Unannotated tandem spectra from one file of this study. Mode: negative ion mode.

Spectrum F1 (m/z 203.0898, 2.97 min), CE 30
peak_mz = { 59.0118,99.0784,143.0683 };
i = { 100.00,8.41,8.29 };

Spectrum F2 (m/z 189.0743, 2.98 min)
peak_mz = { 189.0743 };
i = { 100.00 };

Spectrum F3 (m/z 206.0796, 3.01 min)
peak_mz = { 206.0796 };
i = { 100.00 };

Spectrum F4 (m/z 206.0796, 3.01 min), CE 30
peak_mz = { 58.0275,96.8593,147.0418,164.0686,206.0804 };
i = { 22.45,7.76,29.49,100.00,28.08 };

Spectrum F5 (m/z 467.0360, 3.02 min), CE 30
peak_mz = { 96.8569,96.8637,123.0057,125.0208,169.0105,229.0114,275.0168,300.9968,382.0222,467.0330 };
i = { 5.10,3.10,4.61,6.67,9.35,4.95,9.12,75.00,3.42,100.00 };

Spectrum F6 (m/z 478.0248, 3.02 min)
peak_mz = { 474.0265,475.0288,478.0248 };
i = { 2.32,5.48,100.00 };

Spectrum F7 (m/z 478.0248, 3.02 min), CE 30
peak_mz = { 300.9973,322.9784 };
i = { 100.00,58.35 };

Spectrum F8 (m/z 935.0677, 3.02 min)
peak_mz = { 935.0685 };
i = { 100.00 };

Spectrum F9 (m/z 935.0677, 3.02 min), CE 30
peak_mz = { 300.9958 };
i = { 100.00 };

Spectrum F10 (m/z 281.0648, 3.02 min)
peak_mz = { 206.0796,207.0832,281.0648 };
i = { 31.01,2.95,100.00 };

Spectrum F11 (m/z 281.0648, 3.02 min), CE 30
peak_mz = { 96.8597,119.0473,135.0270,163.0369 };
i = { 16.24,30.22,100.00,59.57 };

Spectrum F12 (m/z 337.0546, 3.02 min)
peak_mz = { 333.0590,337.0550 };
i = { 2.53,100.00 };

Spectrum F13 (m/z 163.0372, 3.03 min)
peak_mz = { 161.0423,163.0374 };
i = { 0.66,100.00 };

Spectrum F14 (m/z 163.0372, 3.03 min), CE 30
peak_mz = { 119.0474,163.0370 };
i = { 100.00,8.98 };

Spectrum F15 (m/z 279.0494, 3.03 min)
peak_mz = { 279.0495 };
i = { 100.00 };

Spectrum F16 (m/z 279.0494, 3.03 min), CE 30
peak_mz = { 71.0114,96.8567,96.8634,119.0474,163.0369 };
i = { 10.71,10.69,12.36,49.90,100.00 };

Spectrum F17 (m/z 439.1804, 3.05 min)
peak_mz = { 439.1807 };
i = { 100.00 };

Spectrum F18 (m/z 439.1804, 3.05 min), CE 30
peak_mz = { 72.9325,96.8626,393.1740 };
i = { 93.99,79.54,100.00 };

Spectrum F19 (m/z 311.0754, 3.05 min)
peak_mz = { 311.0755 };
i = { 100.00 };

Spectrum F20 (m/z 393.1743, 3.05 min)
peak_mz = { 389.1795,390.1818,393.1745 };
i = { 35.28,8.00,100.00 };

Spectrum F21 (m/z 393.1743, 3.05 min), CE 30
peak_mz = { 59.0118,71.0114,89.0216,96.8606,101.0217,149.0419,393.1747 };
i = { 50.39,47.36,75.05,100.00,37.57,43.38,65.72 };

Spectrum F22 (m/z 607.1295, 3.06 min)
peak_mz = { 607.1305 };
i = { 100.00 };

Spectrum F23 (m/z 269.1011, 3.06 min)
peak_mz = { 269.1012 };
i = { 100.00 };

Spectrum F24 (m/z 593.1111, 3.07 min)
peak_mz = { 593.1120 };
i = { 100.00 };

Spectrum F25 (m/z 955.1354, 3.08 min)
peak_mz = { 955.1367 };
i = { 100.00 };

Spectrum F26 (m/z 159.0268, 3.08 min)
peak_mz = { 159.0268 };
i = { 100.00 };

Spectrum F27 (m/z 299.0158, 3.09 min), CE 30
peak_mz = { 271.0226,299.0173 };
i = { 81.20,100.00 };

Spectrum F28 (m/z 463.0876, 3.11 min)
peak_mz = { 463.0882 };
i = { 100.00 };

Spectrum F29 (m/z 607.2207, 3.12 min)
peak_mz = { 493.0969,494.1014,495.1001,607.2214 };
i = { 85.64,17.91,3.94,100.00 };

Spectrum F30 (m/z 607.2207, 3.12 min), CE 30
peak_mz = { 72.7372,96.8581 };
i = { 88.62,100.00 };

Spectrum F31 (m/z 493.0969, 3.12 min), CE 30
peak_mz = { 96.8593,125.0214,168.0035,331.0643,493.0971 };
i = { 100.00,30.44,26.83,39.43,46.66 };

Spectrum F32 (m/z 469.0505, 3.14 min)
peak_mz = { 163.0371,279.0494,280.0521,337.0545,469.0508 };
i = { 37.28,100.00,10.09,14.82,31.40 };

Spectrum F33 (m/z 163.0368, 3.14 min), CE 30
peak_mz = { 96.8616,119.0472,163.0368 };
i = { 4.95,100.00,6.98 };

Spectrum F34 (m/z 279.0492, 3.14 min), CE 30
peak_mz = { 115.0006,119.0469,133.0111,163.0370 };
i = { 18.58,14.22,100.00,32.86 };

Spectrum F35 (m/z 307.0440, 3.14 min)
peak_mz = { 307.0442 };
i = { 100.00 };

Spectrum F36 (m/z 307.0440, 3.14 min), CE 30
peak_mz = { 72.3913,96.8593,97.0266,141.0165 };
i = { 66.36,100.00,80.32,60.79 };

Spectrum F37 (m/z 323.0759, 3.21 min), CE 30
peak_mz = { 159.0265,177.0368 };
i = { 100.00,88.96 };

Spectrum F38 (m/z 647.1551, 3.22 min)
peak_mz = { 159.0270,160.0300,345.0580,391.0622,647.1552 };
i = { 100.00,4.57,4.75,22.86,25.34 };

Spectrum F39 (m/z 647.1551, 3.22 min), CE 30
peak_mz = { 72.6027,96.8590 };
i = { 66.26,100.00 };

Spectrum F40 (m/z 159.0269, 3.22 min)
peak_mz = { 159.0270 };
i = { 100.00 };

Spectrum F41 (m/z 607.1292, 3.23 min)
peak_mz = { 607.1304 };
i = { 100.00 };

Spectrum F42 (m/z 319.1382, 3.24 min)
peak_mz = { 319.1384 };
i = { 100.00 };

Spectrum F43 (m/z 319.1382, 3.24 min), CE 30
peak_mz = { 157.0834,319.1369 };
i = { 34.33,100.00 };

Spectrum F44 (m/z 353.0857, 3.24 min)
peak_mz = { 353.0859 };
i = { 100.00 };

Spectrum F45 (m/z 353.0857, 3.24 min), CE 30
peak_mz = { 96.8559,96.8630,159.0270 };
i = { 20.80,36.57,100.00 };

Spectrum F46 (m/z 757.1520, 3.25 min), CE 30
peak_mz = { 72.3238,96.8598 };
i = { 49.00,100.00 };

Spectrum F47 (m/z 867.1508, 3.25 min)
peak_mz = { 865.1534,867.1508 };
i = { 4.13,100.00 };

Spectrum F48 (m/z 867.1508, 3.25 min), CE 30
peak_mz = { 300.0256,433.0747 };
i = { 63.33,100.00 };

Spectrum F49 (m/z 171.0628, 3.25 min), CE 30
peak_mz = { 73.0372,96.8571,96.8638,104.9929,127.0730,171.0628 };
i = { 12.44,15.21,12.77,14.62,100.00,12.70 };

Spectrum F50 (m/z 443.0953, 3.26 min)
peak_mz = { 443.0952 };
i = { 100.00 };

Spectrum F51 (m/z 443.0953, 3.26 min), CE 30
peak_mz = { 227.0693 };
i = { 100.00 };

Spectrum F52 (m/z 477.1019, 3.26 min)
peak_mz = { 477.1014 };
i = { 100.00 };

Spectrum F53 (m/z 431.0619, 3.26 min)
peak_mz = { 171.0628,172.0663,431.0626 };
i = { 47.75,3.24,100.00 };

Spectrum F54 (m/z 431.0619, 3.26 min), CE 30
peak_mz = { 72.3729,96.8614,431.0573 };
i = { 65.23,100.00,64.84 };

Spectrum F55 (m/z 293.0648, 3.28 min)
peak_mz = { 293.0646 };
i = { 100.00 };

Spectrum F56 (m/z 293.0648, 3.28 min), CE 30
peak_mz = { 129.0161,163.0365 };
i = { 90.97,100.00 };

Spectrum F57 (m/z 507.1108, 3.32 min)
peak_mz = { 503.1161,507.1116 };
i = { 7.93,100.00 };

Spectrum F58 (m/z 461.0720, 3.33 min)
peak_mz = { 353.0861,354.0887,461.0724 };
i = { 15.43,1.95,100.00 };

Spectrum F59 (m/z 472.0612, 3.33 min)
peak_mz = { 461.0724,462.0739 };
i = { 100.00,22.07 };

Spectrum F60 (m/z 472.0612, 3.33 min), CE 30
peak_mz = { 72.3655,96.8579,285.0378 };
i = { 47.12,100.00,53.37 };
